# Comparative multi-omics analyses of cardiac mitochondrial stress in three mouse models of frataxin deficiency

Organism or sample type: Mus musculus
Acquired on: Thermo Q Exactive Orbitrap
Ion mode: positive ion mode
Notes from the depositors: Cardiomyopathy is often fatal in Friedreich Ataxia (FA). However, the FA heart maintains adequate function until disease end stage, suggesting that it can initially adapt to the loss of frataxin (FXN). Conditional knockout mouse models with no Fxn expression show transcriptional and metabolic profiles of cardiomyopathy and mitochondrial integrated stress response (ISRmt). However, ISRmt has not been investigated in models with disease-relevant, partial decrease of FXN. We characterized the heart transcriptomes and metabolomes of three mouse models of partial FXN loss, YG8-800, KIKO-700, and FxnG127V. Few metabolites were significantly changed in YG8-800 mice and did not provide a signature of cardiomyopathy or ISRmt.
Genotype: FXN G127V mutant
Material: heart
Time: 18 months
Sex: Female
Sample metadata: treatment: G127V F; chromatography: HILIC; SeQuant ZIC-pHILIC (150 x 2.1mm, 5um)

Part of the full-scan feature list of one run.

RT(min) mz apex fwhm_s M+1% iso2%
10.95 216.063 3.3e6 12 7 -
10.95 118.086 2.0e6 13 - -
10.95 150.076 5.5e5 11 - -
10.95 537.223 4.9e5 11 26 -
10.97 399.145 5.0e6 11 15 4
10.97 426.048 6.0e5 7 - -
10.99 261.144 1.2e7 10 12 1
10.99 106.050 9.3e6 14 4 1
10.99 198.085 6.8e5 7 - -
11.01 136.097 6.0e5 10 - -
11.03 159.076 1.7e7 16 7 1
11.03 559.159 9.6e5 10 25 6
11.03 113.071 9.1e5 17 - -
11.05 176.103 5.7e7 16 6 1
11.05 200.103 6.8e5 13 11 -
11.07 177.101 6.4e5 16 6 -
11.07 348.053 6.1e5 12 - -
11.07 275.124 4.7e5 11 - -
11.09 666.132 6.7e6 16 25 6
11.09 370.052 7.9e5 18 12 -
11.11 348.070 8.1e7 16 11 2
11.11 695.134 3.2e6 13 24 6
11.11 118.086 1.3e6 13 - -
11.11 260.135 8.5e5 17 - -
11.13 136.062 3.9e6 146 6 -
11.19 184.073 1.3e8 13 6 1
11.19 531.137 4.7e6 11 17 4
11.19 288.075 1.3e6 13 10 5
11.19 270.064 1.1e6 14 8 -
11.19 185.071 5.1e5 13 - -
11.21 83.060 4.1e6 18 - -
11.21 367.139 2.5e6 11 13 3
11.21 379.128 2.0e6 12 14 3
11.23 655.154 9.5e5 12 27 8
11.23 206.055 5.5e5 15 - -
11.25 83.060 4.0e6 7 - -
11.25 308.077 4.5e5 15 - -
11.27 106.050 1.4e6 10 - -
11.27 262.051 1.2e6 25 6 4
11.29 491.157 1.1e6 12 20 -
11.29 88.112 5.6e5 11 - -
11.31 308.091 8.0e7 17 11 4
11.33 615.175 2.0e6 11 24 9
11.33 245.113 1.9e6 12 11 -
11.33 136.097 7.8e5 17 7 -
11.33 179.049 7.5e5 16 - -
11.35 118.086 1.9e6 10 - -
11.35 326.108 5.6e5 13 13 -
11.39 131.053 7.5e5 5 - -
11.39 637.158 6.0e5 10 23 -
11.41 84.044 1.8e6 5 - -
11.43 330.073 7.0e6 12 10 4
11.43 81.045 1.1e6 259 - -
11.45 83.060 4.4e6 14 - -
11.45 84.044 4.0e6 4 5 -
11.45 156.077 3.7e6 37 6 -
11.45 114.091 1.2e6 138 - -
11.45 104.071 1.0e6 6 - -
11.45 346.047 5.7e5 11 13 -
11.47 148.065 2.4e6 11 - -
11.47 137.071 8.9e5 10 - -
11.49 147.077 5.6e6 45 8 -
11.51 148.060 3.9e8 13 6 1
11.51 130.050 5.0e7 11 5 1
11.51 102.055 6.2e6 13 4 -
11.51 171.076 5.4e6 13 8 -
11.51 268.104 6.1e5 363 - -
11.51 480.114 5.1e5 13 - -
11.51 131.034 4.6e5 13 - -
11.51 249.108 4.4e5 11 - -
11.53 212.095 7.1e6 24 7 5
11.53 149.058 1.4e6 14 - -
11.53 435.128 1.3e6 11 14 -
11.53 295.114 1.2e6 14 12 -
11.53 333.060 7.6e5 13 14 23
11.53 194.085 4.6e5 29 - -
11.55 310.057 7.2e5 12 - -
11.55 317.083 7.0e5 14 18 -
11.55 148.070 5.2e5 16 - -
11.55 310.113 5.1e5 8 14 -
11.57 288.075 2.3e6 14 8 4
11.57 137.071 1.5e6 6 - -
11.57 192.024 5.3e5 13 - -
11.59 131.053 2.4e6 7 - -
11.59 171.113 6.7e5 371 18 -
11.61 171.149 1.8e6 32 - -
11.61 768.123 1.2e6 15 23 9
11.63 114.066 9.1e6 89 - -
11.65 231.098 2.6e6 15 9 -
11.65 511.097 7.7e5 12 15 -
11.65 144.066 4.3e5 13 - -
11.67 489.115 5.0e6 12 16 3
11.67 162.076 2.8e6 13 - -
11.71 90.055 1.0e6 141 - -
11.75 134.045 2.1e7 12 4 1
11.75 88.039 1.5e6 12 3 -
11.75 116.034 1.4e6 12 4 -
11.75 157.061 4.7e5 12 8 -
11.77 276.119 2.2e6 11 10 -
11.79 305.029 5.4e5 11 10 -
